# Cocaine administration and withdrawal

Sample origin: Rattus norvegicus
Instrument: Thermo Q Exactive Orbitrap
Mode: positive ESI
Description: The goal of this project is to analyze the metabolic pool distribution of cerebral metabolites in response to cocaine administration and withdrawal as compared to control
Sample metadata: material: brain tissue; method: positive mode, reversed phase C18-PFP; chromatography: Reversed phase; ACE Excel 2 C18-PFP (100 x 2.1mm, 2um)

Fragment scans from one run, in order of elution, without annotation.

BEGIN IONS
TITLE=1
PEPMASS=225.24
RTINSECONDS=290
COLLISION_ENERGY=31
100.11 100
143.20 6
END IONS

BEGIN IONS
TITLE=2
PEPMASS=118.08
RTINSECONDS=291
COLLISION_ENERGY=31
72.10 100
END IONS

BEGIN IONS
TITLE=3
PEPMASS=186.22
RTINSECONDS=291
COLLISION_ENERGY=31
167.08 100
110.14 65
71.15 60
169.04 60
168.19 41
57.12 40
85.13 39
153.10 20
157.05 18
139.12 16
123.25 16
140.15 14
149.10 14
155.18 11
154.14 10
126.16 10
170.06 9
143.14 8
111.16 8
151.26 7
98.96 7
125.05 6
159.20 6
129.10 6
97.02 5
109.33 5
141.04 4
138.29 4
END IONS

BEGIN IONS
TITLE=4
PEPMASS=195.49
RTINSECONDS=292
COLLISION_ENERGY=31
163.01 100
151.04 64
177.07 48
178.07 27
164.10 25
167.14 15
149.07 11
154.16 10
168.18 10
133.13 9
137.11 9
150.14 8
135.10 8
152.08 7
139.18 7
153.07 6
89.13 6
107.11 5
165.15 5
105.15 4
134.17 4
END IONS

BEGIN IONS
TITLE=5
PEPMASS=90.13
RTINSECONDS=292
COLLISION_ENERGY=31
72.13 100
61.89 56
61.02 16
73.10 5
END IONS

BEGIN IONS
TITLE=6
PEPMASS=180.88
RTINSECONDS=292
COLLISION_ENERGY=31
134.13 100
133.06 63
135.18 18
163.06 9
149.08 7
162.01 6
END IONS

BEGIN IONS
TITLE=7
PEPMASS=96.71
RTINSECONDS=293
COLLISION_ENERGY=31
79.10 100
55.20 68
69.09 56
END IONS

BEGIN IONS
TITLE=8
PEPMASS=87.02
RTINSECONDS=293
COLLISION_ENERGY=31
69.14 100
55.17 6
END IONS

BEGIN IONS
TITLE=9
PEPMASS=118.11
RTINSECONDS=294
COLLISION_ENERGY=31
72.09 100
END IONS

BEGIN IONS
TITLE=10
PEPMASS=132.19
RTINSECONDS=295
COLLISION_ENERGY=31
86.11 100
END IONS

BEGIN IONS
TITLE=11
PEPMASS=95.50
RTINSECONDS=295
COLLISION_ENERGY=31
67.10 100
78.33 22
68.25 7
95.10 6
END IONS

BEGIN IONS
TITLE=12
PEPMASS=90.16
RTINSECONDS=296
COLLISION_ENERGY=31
72.12 100
62.18 44
61.41 33
60.38 5
58.17 4
END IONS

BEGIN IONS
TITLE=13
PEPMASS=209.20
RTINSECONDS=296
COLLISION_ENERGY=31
194.12 100
209.21 62
195.15 12
END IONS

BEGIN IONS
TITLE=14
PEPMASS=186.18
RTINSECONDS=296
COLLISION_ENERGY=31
167.08 100
110.19 70
168.23 33
169.05 33
153.01 32
139.14 13
157.15 12
143.10 11
140.21 11
154.07 10
149.22 10
159.09 8
126.05 8
155.11 7
111.19 6
158.14 6
141.06 6
142.12 5
113.10 4
170.09 4
145.10 4
131.14 4
END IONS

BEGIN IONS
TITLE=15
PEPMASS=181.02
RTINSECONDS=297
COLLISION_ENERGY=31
134.11 100
133.12 58
135.09 22
148.97 14
163.09 9
162.03 7
132.27 4
END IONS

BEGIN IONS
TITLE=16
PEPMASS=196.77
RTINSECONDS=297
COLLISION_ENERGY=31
179.06 100
164.03 98
178.05 52
165.04 35
137.18 25
154.12 22
151.12 22
153.04 22
152.12 19
150.14 19
169.10 19
167.01 16
168.12 14
141.11 10
109.04 10
138.14 8
123.14 8
135.19 8
161.18 8
124.19 7
139.01 7
166.04 7
95.20 6
136.20 6
155.17 6
180.08 5
119.09 5
181.29 5
END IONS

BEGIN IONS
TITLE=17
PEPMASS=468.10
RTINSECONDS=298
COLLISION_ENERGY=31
435.22 100
449.23 82
450.28 80
407.10 56
458.37 52
424.34 50
404.90 47
437.10 47
436.35 44
459.04 43
383.46 42
394.41 37
439.15 36
452.54 35
407.96 32
393.28 30
421.33 30
336.48 29
303.77 28
423.08 26
324.95 25
295.16 25
397.12 24
431.93 22
308.40 21
265.23 21
411.28 19
434.33 19
END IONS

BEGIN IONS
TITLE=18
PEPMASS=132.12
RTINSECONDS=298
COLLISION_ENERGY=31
86.13 100
END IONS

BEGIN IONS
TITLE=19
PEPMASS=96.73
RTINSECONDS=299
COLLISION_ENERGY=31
79.12 100
69.18 96
55.15 84
67.11 17
68.19 8
END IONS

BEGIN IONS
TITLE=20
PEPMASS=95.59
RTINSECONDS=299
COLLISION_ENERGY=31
67.15 100
95.20 16
68.29 9
END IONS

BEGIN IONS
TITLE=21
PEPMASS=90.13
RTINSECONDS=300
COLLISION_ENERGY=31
72.13 100
62.03 39
61.35 14
58.25 5
60.35 4
73.12 4
END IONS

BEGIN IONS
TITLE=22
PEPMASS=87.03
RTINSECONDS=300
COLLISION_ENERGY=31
69.11 100
55.11 46
57.15 8
END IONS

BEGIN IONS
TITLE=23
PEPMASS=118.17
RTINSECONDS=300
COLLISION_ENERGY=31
72.09 100
END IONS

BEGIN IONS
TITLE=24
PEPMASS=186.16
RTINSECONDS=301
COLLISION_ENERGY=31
167.08 100
110.10 72
169.07 45
168.21 34
153.12 31
130.14 28
157.08 16
143.03 15
123.13 13
139.10 13
116.15 13
154.17 13
149.11 12
140.14 12
126.09 9
111.14 9
102.20 9
145.23 8
170.11 7
125.09 7
151.16 7
142.09 7
186.28 6
158.08 6
155.15 6
72.17 6
141.05 5
131.21 5
END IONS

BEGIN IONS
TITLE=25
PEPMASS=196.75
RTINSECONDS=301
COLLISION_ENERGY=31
168.07 100
163.97 35
167.13 31
179.11 30
178.17 16
169.08 13
151.14 12
149.98 9
165.03 8
154.16 8
137.10 7
141.00 6
153.02 5
152.10 4
END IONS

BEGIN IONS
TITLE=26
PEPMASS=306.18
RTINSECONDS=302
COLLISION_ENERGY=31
288.95 100
288.29 11
144.99 9
216.91 6
END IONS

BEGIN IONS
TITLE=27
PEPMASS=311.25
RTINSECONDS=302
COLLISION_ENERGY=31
293.10 100
311.24 50
279.11 37
292.12 20
265.02 19
185.30 18
302.75 17
280.03 15
275.15 14
281.06 13
278.17 13
167.26 12
294.22 11
237.08 10
177.25 10
257.14 9
149.16 8
197.12 7
296.91 7
296.14 7
251.94 6
239.19 6
251.10 6
198.18 5
209.31 5
281.96 5
254.04 5
164.37 4
END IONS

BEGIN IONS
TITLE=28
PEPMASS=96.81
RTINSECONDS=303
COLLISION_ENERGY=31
69.15 100
55.08 81
79.17 39
END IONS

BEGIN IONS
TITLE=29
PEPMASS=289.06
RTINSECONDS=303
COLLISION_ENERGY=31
270.23 100
271.20 24
118.12 12
144.11 10
145.11 5
END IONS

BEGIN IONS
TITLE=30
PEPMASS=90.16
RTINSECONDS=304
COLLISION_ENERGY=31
72.08 100
61.96 54
61.06 13
58.96 7
73.11 6
58.14 4
END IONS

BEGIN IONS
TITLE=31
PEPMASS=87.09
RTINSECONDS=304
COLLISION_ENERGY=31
55.11 100
69.17 87
57.16 8
END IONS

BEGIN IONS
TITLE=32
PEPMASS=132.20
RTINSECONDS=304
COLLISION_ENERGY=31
86.11 100
END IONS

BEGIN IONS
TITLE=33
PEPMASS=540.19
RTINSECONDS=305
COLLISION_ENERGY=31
523.15 100
521.36 68
507.19 41
522.27 36
509.29 22
508.26 21
494.17 18
316.19 17
495.12 17
493.11 17
297.18 15
467.64 14
530.72 14
510.24 13
395.03 13
344.15 13
449.12 12
479.15 12
483.37 11
451.42 11
295.19 11
455.31 11
502.96 10
424.07 10
445.50 10
437.86 10
439.25 9
503.63 9
END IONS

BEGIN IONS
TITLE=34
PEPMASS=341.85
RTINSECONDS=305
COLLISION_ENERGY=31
325.00 100
309.15 4
END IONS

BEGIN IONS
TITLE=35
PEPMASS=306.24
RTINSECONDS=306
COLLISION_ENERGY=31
288.90 100
144.98 8
216.84 5
END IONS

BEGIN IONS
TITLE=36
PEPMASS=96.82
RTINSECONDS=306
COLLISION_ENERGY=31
69.23 100
55.13 78
79.15 34
68.55 13
END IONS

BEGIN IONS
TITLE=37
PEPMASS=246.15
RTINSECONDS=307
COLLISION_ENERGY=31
229.13 100
228.27 38
214.96 25
227.09 21
199.05 20
237.60 19
213.11 19
201.06 14
203.03 14
213.99 13
217.00 10
200.02 9
219.02 6
156.25 6
218.02 5
END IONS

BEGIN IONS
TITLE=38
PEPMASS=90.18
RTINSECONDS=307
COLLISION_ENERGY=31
72.13 100
62.08 43
61.45 16
60.59 5
73.07 4
END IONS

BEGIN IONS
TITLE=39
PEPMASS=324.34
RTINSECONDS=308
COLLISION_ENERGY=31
306.31 100
100.18 34
305.32 33
287.30 26
288.31 23
280.24 12
221.24 12
113.12 10
262.33 9
307.22 8
286.29 8
244.24 7
258.31 7
239.23 6
261.24 6
259.34 6
220.28 5
235.24 5
304.47 5
245.36 5
128.15 5
243.25 4
278.26 4
250.25 4
END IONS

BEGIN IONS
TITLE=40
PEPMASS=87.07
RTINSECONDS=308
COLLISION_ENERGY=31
55.16 100
69.08 74
57.12 7
END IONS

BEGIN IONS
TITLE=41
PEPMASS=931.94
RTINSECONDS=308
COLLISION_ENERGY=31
913.31 100
914.34 77
898.81 60
870.78 57
912.38 56
859.16 54
922.19 52
899.68 42
787.88 39
885.39 37
607.90 34
873.27 32
881.97 31
847.16 30
866.80 28
886.29 27
862.74 26
906.45 26
715.16 25
851.17 24
848.94 23
341.39 23
878.61 23
786.65 23
805.63 22
547.62 20
895.44 20
809.79 20
END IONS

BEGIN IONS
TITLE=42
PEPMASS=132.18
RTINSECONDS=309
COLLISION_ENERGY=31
86.11 100
END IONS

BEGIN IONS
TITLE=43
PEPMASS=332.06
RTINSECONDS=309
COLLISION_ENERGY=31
297.12 100
313.11 8
315.09 8
299.05 6
END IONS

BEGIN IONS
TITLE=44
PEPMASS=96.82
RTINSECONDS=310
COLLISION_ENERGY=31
69.11 100
79.07 91
55.09 82
67.30 20
END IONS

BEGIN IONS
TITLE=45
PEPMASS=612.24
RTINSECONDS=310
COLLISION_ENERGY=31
595.19 100
565.31 46
355.09 36
579.46 33
356.02 30
594.45 29
593.51 27
357.12 17
567.25 16
578.76 16
580.50 16
350.82 14
267.04 14
599.77 14
566.42 13
592.62 13
358.58 11
591.13 11
437.36 10
581.44 10
467.25 10
367.53 10
577.12 9
232.01 9
539.07 9
314.73 8
546.80 8
599.07 7
END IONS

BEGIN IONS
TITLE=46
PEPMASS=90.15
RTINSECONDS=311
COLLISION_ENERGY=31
72.09 100
62.13 40
61.38 28
58.14 6
END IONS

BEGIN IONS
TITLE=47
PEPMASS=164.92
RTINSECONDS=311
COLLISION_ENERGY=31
133.06 100
132.00 8
END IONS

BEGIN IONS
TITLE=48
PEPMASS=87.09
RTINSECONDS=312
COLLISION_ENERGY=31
55.09 100
69.10 78
57.21 9
END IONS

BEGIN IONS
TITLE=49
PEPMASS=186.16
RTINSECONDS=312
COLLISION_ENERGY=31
169.03 100
167.06 91
110.10 83
168.24 51
153.08 51
123.15 24
154.06 21
157.14 17
139.15 16
140.11 15
126.08 14
151.14 14
143.11 13
111.17 11
145.12 10
149.14 10
170.09 9
159.19 8
125.03 7
129.14 6
131.08 6
142.13 6
141.07 6
158.18 5
109.18 5
138.42 5
155.12 5
116.25 4
END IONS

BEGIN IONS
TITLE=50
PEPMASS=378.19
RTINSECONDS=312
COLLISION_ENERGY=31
360.97 100
288.93 40
144.94 32
216.79 17
360.33 12
END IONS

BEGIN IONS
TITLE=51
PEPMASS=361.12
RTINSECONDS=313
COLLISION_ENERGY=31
361.27 100
343.17 65
328.87 53
315.14 52
317.14 52
344.86 47
300.11 39
329.89 39
342.29 31
332.26 30
327.69 28
331.12 27
333.07 22
348.40 22
317.96 21
350.89 21
316.06 20
268.47 20
353.18 19
339.86 19
314.04 19
302.49 16
321.20 14
276.49 14
290.22 14
249.31 13
298.29 13
341.40 13
END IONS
